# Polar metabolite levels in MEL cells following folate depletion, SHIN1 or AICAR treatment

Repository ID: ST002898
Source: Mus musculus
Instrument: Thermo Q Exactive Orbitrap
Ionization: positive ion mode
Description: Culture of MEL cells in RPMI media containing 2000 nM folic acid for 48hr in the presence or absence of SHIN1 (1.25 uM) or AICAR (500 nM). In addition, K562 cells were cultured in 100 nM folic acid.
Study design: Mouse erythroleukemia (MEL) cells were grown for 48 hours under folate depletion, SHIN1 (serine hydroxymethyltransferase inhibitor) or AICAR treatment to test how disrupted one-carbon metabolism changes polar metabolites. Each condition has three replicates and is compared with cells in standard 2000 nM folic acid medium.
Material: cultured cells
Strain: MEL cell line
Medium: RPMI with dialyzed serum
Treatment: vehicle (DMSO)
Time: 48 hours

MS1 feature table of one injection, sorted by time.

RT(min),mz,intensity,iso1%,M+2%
5.22,304.114,1.1e6,-,-
5.22,273.120,1.1e6,13,-
5.22,275.124,6.2e5,-,-
5.22,244.129,5.0e5,-,-
5.22,139.098,4.7e5,-,-
5.22,142.050,4.4e5,-,-
5.22,167.082,3.4e5,-,-
5.22,237.108,3.3e5,-,-
5.22,125.035,2.9e5,-,-
5.22,166.071,2.8e5,-,-
5.22,279.059,2.7e5,-,-
5.22,278.123,2.6e5,-,-
5.25,116.034,7.6e5,-,-
5.25,137.046,7.4e5,-,-
5.25,136.077,3.9e5,-,-
5.25,85.029,3.7e5,-,-
5.25,222.097,2.5e5,-,-
5.30,173.083,1.0e6,-,-
5.30,150.040,6.7e5,-,-
5.30,228.098,5.6e5,-,-
5.30,242.066,4.5e5,-,-
5.30,222.061,4.5e5,-,-
5.30,112.039,3.5e5,-,-
5.30,289.086,3.4e5,-,-
5.30,117.063,2.6e5,-,-
5.30,74.097,2.5e5,-,-
5.32,202.071,1.7e6,-,-
5.32,268.103,1.0e6,17,-
5.32,205.082,8.1e5,-,-
5.32,86.060,4.5e5,-,-
5.32,173.081,4.4e5,-,-
5.34,319.114,6.7e5,-,-
5.34,301.121,5.6e5,19,-
5.34,173.076,3.2e5,-,-
5.37,104.107,4.6e5,-,-
5.39,137.071,2.1e6,-,-
5.39,113.060,5.9e5,-,-
5.39,257.094,5.7e5,24,-
5.39,152.082,4.9e5,-,-
5.39,113.062,3.9e5,-,-
5.39,81.045,3.1e5,-,-
5.39,113.035,3.0e5,-,-
5.39,304.083,2.5e5,-,-
5.42,108.068,5.6e5,-,-
5.42,199.089,5.5e5,-,-
5.42,91.717,3.1e5,-,-
5.42,270.045,2.9e5,-,-
5.44,129.061,1.2e6,-,-
5.44,285.089,7.1e5,-,-
5.44,329.115,5.9e5,-,-
5.44,284.105,4.7e5,-,-
5.44,129.060,3.4e5,-,-
5.44,129.027,2.9e5,-,-
5.44,216.087,2.7e5,-,-
5.46,130.063,1.1e6,-,-
5.46,82.053,9.8e5,-,-
5.46,251.070,4.5e5,-,-
5.46,333.140,2.7e5,-,-
5.49,112.052,1.5e6,-,-
5.49,340.154,2.5e5,-,-
5.51,111.059,9.0e5,-,-
5.51,155.063,7.5e5,-,-
5.51,101.035,7.0e5,-,-
5.51,186.088,4.7e5,-,-
5.51,118.061,3.9e5,-,-
5.51,207.043,3.6e5,-,-
5.51,123.017,2.9e5,-,-
5.54,233.040,8.8e5,-,-
5.54,170.093,7.8e5,-,-
5.54,111.024,4.1e5,-,-
5.56,250.092,2.2e6,16,-
5.56,138.116,1.6e6,-,-
5.56,169.061,1.3e6,-,-
5.56,232.129,5.0e5,-,-
5.56,283.122,4.2e5,-,-
5.56,138.066,3.7e5,-,-
5.56,95.060,3.7e5,-,-
5.56,287.105,3.0e5,-,-
5.56,244.191,2.9e5,-,-
5.56,332.145,2.8e5,-,-
5.56,209.092,2.5e5,-,-
5.56,252.108,2.5e5,-,-
5.56,343.114,2.5e5,-,-
5.56,267.009,2.5e5,-,-
5.56,212.103,2.5e5,-,-
5.56,134.106,2.4e5,-,-
5.56,296.098,2.4e5,-,-
5.56,375.103,2.4e5,-,-
5.58,759.573,3.6e5,-,-
5.58,452.177,3.3e5,27,-
5.58,346.054,2.8e5,-,-
5.58,111.064,2.4e5,-,-
5.59,330.080,1.5e6,-,-
5.61,166.061,1.8e6,-,-
5.61,223.083,9.7e5,-,-
5.61,156.077,3.1e5,-,-
5.61,109.040,3.0e5,-,-
5.63,155.045,1.2e6,-,-
5.63,114.055,4.1e5,-,-
5.63,222.028,2.7e5,-,-
5.66,281.134,1.2e6,13,-
5.66,137.035,6.7e5,-,-
5.66,291.119,3.3e5,-,-
5.68,338.342,1.9e6,-,-
5.68,259.104,1.7e6,-,-
5.68,276.196,6.2e5,-,-
5.68,289.103,5.4e5,15,15
5.68,144.982,5.3e5,-,-
5.68,214.070,5.2e5,-,-
5.68,408.114,5.0e5,-,-
5.68,235.093,3.9e5,-,-
5.68,154.061,3.2e5,-,-
5.70,146.045,6.9e5,-,-
5.70,211.072,3.2e5,-,-
5.70,198.088,3.2e5,-,-
5.70,240.142,2.6e5,-,-
5.70,236.077,2.4e5,-,-
5.73,216.098,8.4e5,-,-
5.73,128.107,5.4e5,-,-
5.73,171.124,3.9e5,-,-
5.73,140.082,2.3e5,-,-
5.75,181.090,2.8e5,-,-
5.75,147.077,2.7e5,-,-
5.75,76.076,2.7e5,-,-
5.75,233.077,2.4e5,-,-
5.78,233.113,1.9e6,-,-
5.78,228.196,1.1e6,-,-
5.78,279.159,5.9e5,-,-
5.78,232.082,5.8e5,-,-
5.78,339.345,4.2e5,5,-
5.78,286.140,4.1e5,-,-
5.78,288.119,3.6e5,6,-
5.78,170.045,2.7e5,-,-
5.80,204.123,2.0e6,-,-
5.80,275.124,1.1e6,-,-
5.80,190.071,6.8e5,-,-
5.80,256.093,4.9e5,-,-
5.80,185.165,4.4e5,-,-
5.80,226.180,4.0e5,-,-
5.80,115.123,2.9e5,-,-
5.80,128.034,2.6e5,-,-
5.82,172.072,1.5e6,-,-
5.82,103.050,8.2e5,-,-
5.82,112.051,5.9e5,-,-
5.82,199.181,4.8e5,-,-
5.82,229.043,4.7e5,-,-
5.82,189.051,4.2e5,-,-
5.82,201.103,2.9e5,-,-
5.82,168.066,2.7e5,-,-
5.85,217.118,1.3e6,-,-
5.85,272.075,3.5e5,-,-
5.87,186.076,2.1e6,-,-
5.87,116.071,2.0e6,-,-
5.87,207.061,6.0e5,-,-
5.87,158.045,5.7e5,-,-
5.87,203.067,5.0e5,-,-
5.87,127.062,4.3e5,-,-
5.90,145.050,1.7e6,-,-
5.90,190.083,1.4e6,-,-
5.90,334.125,1.1e6,20,-
5.90,168.090,4.7e5,-,-
5.90,320.109,3.4e5,-,-
5.90,338.156,3.0e5,6,-
5.90,334.161,2.9e5,-,-
5.90,106.086,2.3e5,-,-
5.92,367.086,8.7e5,11,-
5.92,216.114,7.4e5,-,-
5.92,127.087,3.0e5,-,-
5.94,280.103,8.3e5,-,-
5.94,188.056,3.7e5,-,-
5.94,157.097,3.3e5,-,-
5.94,300.120,2.7e5,-,-
5.99,311.168,1.7e6,7,-
5.99,201.095,5.8e5,-,-
5.99,211.012,4.6e5,-,-
5.99,132.097,3.9e5,-,-
5.99,139.113,2.6e5,-,-
5.99,202.180,2.3e5,-,-
6.02,302.135,2.8e5,-,-
6.02,138.122,2.3e5,-,-
6.02,377.251,3.2e5,-,-
6.04,172.108,1.6e6,-,-
6.04,263.076,1.4e6,-,-
6.04,370.234,7.7e5,18,-
6.04,245.066,4.3e5,-,-
6.04,260.096,2.4e5,-,-
6.09,137.046,1.2e6,-,-
6.09,132.108,3.0e5,-,-
6.09,200.067,3.0e5,-,-
6.09,218.086,2.9e5,-,-
6.09,252.072,2.8e5,-,-
6.09,236.023,2.7e5,-,-
6.11,186.040,6.0e5,-,-
6.11,269.088,3.9e5,-,-
6.14,249.108,8.5e5,12,-
6.14,245.113,8.1e5,-,-
6.14,176.092,8.1e5,-,-
6.14,178.071,3.4e5,-,-
6.14,119.090,3.4e5,-,-
6.14,291.070,2.6e5,-,-
